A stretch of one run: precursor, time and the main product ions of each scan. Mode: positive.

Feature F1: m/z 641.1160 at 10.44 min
117.0912 518
123.0431 384
329.1582 370
351.2269 390
380.2463 769
389.2527 999
409.2662 882
409.7703 429
438.2876 940
447.2974 895
467.3097 879
467.8115 433
496.3319 651
496.8346 403
505.3353 506
525.3530 406
563.3765 448
621.4208 454

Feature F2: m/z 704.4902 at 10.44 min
117.0912 999
123.0426 714
175.1339 621
329.1576 694
359.2262 579
380.2474 709
405.2475 580
409.2686 607
417.2672 761
438.2882 583
446.2872 810
447.2964 879
467.3107 654
496.3311 677
504.3305 618
505.3378 631
648.4436 634
700.9570 582

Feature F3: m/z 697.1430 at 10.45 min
117.0925 13
123.0417 9
389.2530 10
395.2518 11
409.2687 13
419.2658 12
424.2746 12
447.2970 19
453.2998 12
477.3062 10
482.3160 14
496.3338 10
505.3362 16
511.3357 14
621.4240 12
651.4338 12
679.4648 14
697.1423 999

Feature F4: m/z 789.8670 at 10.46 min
99.0817 12
117.0924 15
123.0428 15
133.0861 8
137.0602 11
157.1236 8
175.1334 14
197.0802 10
223.0959 10
255.1223 9
447.2895 9
505.3298 10
534.3400 8
563.3682 11
621.4169 9
679.4600 10
737.5012 8
789.8671 999

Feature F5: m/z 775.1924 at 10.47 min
87.0454 7
99.0818 8
115.0770 8
117.0927 12
123.0425 9
133.0874 13
137.0587 9
157.1235 7
175.1353 12
177.1133 9
197.0803 7
209.0804 9
425.2617 8
439.2798 7
454.2882 8
497.3196 8
621.4194 8
775.1926 999

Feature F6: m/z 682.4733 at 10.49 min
117.0914 20
123.0427 23
137.0593 23
157.1233 16
181.0860 20
193.0857 19
197.0812 23
209.0804 20
211.0976 20
237.1123 16
255.1236 17
389.2532 17
409.2691 18
447.2976 21
678.9517 37
679.2031 24
679.4568 29
682.4689 999

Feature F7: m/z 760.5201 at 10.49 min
99.0822 10
117.0913 12
123.0426 16
133.0890 8
181.0849 8
195.1000 9
209.0809 9
237.1124 7
255.1256 11
329.1580 9
403.1986 8
431.2809 8
446.2942 8
447.2918 8
711.8160 10
737.4977 7
758.9957 14
760.5176 999

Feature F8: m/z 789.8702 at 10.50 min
99.0811 15
117.0913 14
123.0424 11
133.0875 11
157.1231 13
175.1350 11
181.0871 9
197.0798 11
389.2392 10
403.1948 9
409.2654 9
447.2889 13
505.3282 13
563.3681 14
621.4182 13
679.4633 16
737.5045 12
789.8692 999

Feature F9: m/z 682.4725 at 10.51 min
117.0929 18
123.0435 19
175.1344 13
209.0796 12
380.2506 14
389.2585 12
402.2632 12
409.2707 12
431.2834 14
433.2804 15
447.2985 16
467.3117 13
489.3316 11
563.3851 12
621.4277 11
678.9542 16
679.4617 19
682.4706 999

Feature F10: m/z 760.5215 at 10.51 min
89.0619 7
117.0938 11
123.0434 15
157.1240 7
175.1352 9
195.1022 7
197.0806 10
255.1225 7
389.2578 7
403.2522 7
432.2765 7
446.2906 6
447.2984 7
461.2945 11
519.3385 7
548.3575 8
737.5074 7
760.5202 999

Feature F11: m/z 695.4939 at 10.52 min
117.0932 764
123.0429 745
137.0592 536
197.0811 526
209.0822 619
329.1647 546
389.2564 569
409.2732 619
424.2761 813
438.2948 831
447.2993 999
453.2968 647
467.3124 519
491.3273 556
496.3376 528
621.4230 582
679.4663 843
693.2106 583

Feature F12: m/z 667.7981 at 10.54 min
117.0929 27
123.0438 21
175.1357 20
181.0863 22
209.0805 15
237.1136 15
329.1618 18
380.2501 16
389.2567 24
409.2738 25
438.2938 18
447.2998 33
467.3158 14
496.3359 16
505.3424 29
563.3829 15
621.4290 22
667.7962 999

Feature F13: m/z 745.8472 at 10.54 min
117.0935 17
123.0431 16
157.1250 10
181.0868 12
197.0820 10
329.1618 10
385.1900 9
410.2650 9
439.2825 12
446.2885 11
447.2989 8
453.2975 9
505.3410 9
526.3448 8
679.4697 8
737.5113 9
743.6164 12
745.8463 999

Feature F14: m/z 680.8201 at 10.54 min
117.0922 639
123.0440 513
389.2557 634
402.2629 504
409.2719 468
431.2859 705
433.2839 517
447.3008 925
460.3059 703
491.3257 505
505.3405 688
563.3871 586
607.4127 568
621.4286 589
678.4524 681
678.7008 999
678.9517 793
679.2017 531

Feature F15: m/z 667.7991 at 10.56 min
117.0938 14
123.0442 13
175.1359 14
233.1784 10
380.2521 15
389.2560 21
409.2717 21
409.7730 9
438.2929 17
438.7952 9
447.3001 32
467.3155 17
496.3365 16
505.3429 19
525.3587 11
563.3833 14
621.4308 21
667.7975 999

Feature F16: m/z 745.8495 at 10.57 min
115.0775 8
117.0935 12
123.0436 9
137.0597 8
175.1360 8
197.0817 10
381.2418 9
389.2567 10
439.2843 10
447.2960 8
468.3071 10
497.3270 8
505.3392 10
526.3501 8
621.4291 10
679.4717 9
737.5105 8
745.8477 999

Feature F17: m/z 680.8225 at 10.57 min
117.0925 641
123.0443 999
175.1350 478
389.2568 491
431.2841 580
433.2811 609
447.2987 814
460.3093 607
467.3149 521
489.3308 609
505.3453 493
518.3500 486
607.4155 499
621.4263 534
665.4503 545
678.4512 982
678.7025 888
678.9545 699

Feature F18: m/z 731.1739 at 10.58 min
117.0919 16
123.0436 13
137.0595 9
181.0877 10
195.1032 11
387.2342 9
389.2558 9
409.2724 12
446.2907 12
447.2960 12
475.3099 9
504.3342 9
505.3417 11
563.3870 9
621.4330 9
682.4701 11
729.6075 13
731.1718 999

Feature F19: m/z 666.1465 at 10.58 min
117.0928 588
175.1352 393
233.1785 342
371.2471 407
380.2502 638
389.2566 798
409.2732 796
438.2950 637
438.7954 381
447.3012 999
467.3169 828
467.8171 380
496.3365 423
505.3426 790
525.3575 343
563.3870 703
621.4260 815
622.4312 323

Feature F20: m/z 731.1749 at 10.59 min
117.0934 15
123.0446 14
157.1255 10
197.0817 9
389.2594 9
405.2504 9
409.2732 9
417.2726 11
438.2938 11
446.2936 13
447.3014 11
475.3190 10
504.3345 11
505.3434 13
533.3546 12
682.4702 9
729.6163 8
731.1734 999

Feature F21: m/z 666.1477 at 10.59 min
117.0932 397
123.0447 307
175.1362 375
351.2296 428
380.2534 395
389.2593 705
409.2741 669
409.7750 364
438.2957 625
447.3005 999
467.3172 703
496.3380 604
496.8421 369
505.3424 779
525.3597 484
554.3782 295
563.3875 610
621.4300 646

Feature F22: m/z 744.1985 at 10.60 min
117.0943 600
123.0443 705
409.2742 540
410.2658 705
439.2847 616
447.3038 648
468.3051 746
497.3314 574
505.3395 478
526.3530 677
563.3851 507
584.3961 505
621.4269 510
679.4697 612
740.5015 999
740.8460 765
741.1797 478
741.5035 539

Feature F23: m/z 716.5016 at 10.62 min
115.0778 17
117.0937 25
123.0443 22
137.0607 19
175.1367 16
181.0880 16
197.0821 16
255.1268 18
329.1630 17
409.2762 16
424.2820 17
447.3038 22
453.3007 20
621.4331 14
667.8005 19
668.1382 18
714.9818 43
716.4996 999

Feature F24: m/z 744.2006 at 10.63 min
117.0932 588
123.0450 999
175.1370 552
181.0870 833
195.1033 534
197.0828 632
329.1646 567
389.2585 579
409.2748 646
410.2635 581
439.2869 606
447.3015 517
467.8170 569
468.3026 507
497.3307 621
505.3437 615
526.3531 636
740.5038 736

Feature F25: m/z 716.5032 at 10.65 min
117.0942 13
123.0449 15
329.1660 9
380.2540 12
395.2605 12
409.2744 9
419.2742 9
424.2811 12
438.3012 10
447.3045 17
453.3047 11
482.3257 11
505.3462 13
667.8018 10
679.4734 13
709.4899 10
714.9834 12
716.5032 999

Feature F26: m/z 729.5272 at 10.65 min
117.0939 699
123.0453 815
175.1382 603
389.2601 592
409.2765 704
417.2735 856
446.2974 696
467.3177 613
475.3141 927
504.3400 816
505.3468 759
533.3602 653
621.4347 675
679.4827 585
725.8389 620
726.1737 872
726.5002 999
727.6243 703

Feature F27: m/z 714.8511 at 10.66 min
117.0940 796
123.0447 680
175.1371 847
389.2607 804
395.2614 640
409.2755 725
424.2831 667
438.2961 781
447.3026 766
453.3054 854
482.3242 999
505.3470 768
511.3464 754
667.4664 714
667.8034 760
668.1382 656
679.4756 911
709.4866 700

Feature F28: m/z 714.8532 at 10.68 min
117.0947 792
181.0882 562
209.0838 545
389.2623 692
395.2636 642
409.2789 754
419.2745 834
424.2816 680
438.3004 622
447.3065 720
453.3050 999
467.3221 554
482.3253 607
505.3498 638
621.4361 594
651.4431 564
679.4796 631
709.4874 540

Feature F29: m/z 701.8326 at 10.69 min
117.0945 17
123.0448 22
137.0620 16
175.1371 17
181.0883 21
197.0845 20
209.0844 17
237.1191 18
255.1267 17
329.1672 22
341.1664 14
380.2554 14
385.1949 14
431.2907 18
433.2930 14
447.3060 15
699.6078 15
701.8301 999

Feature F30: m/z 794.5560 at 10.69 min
99.0839 6
117.0945 9
123.0451 8
133.0905 8
157.1274 10
255.1276 7
403.2048 7
409.2766 10
438.3000 7
446.2963 7
447.3041 7
454.2957 7
461.2996 8
483.3116 6
496.3462 6
497.3351 7
570.3847 7
794.5557 999

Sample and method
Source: Mus musculus
Instrument: maXis
Preparation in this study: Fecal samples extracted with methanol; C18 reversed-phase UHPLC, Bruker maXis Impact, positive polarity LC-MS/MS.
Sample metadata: method: C18 RP-UHPLC, positive mode, maXis Impact; material: feces; extract: methanol
Project: SEED Mouse Fecal
Accession: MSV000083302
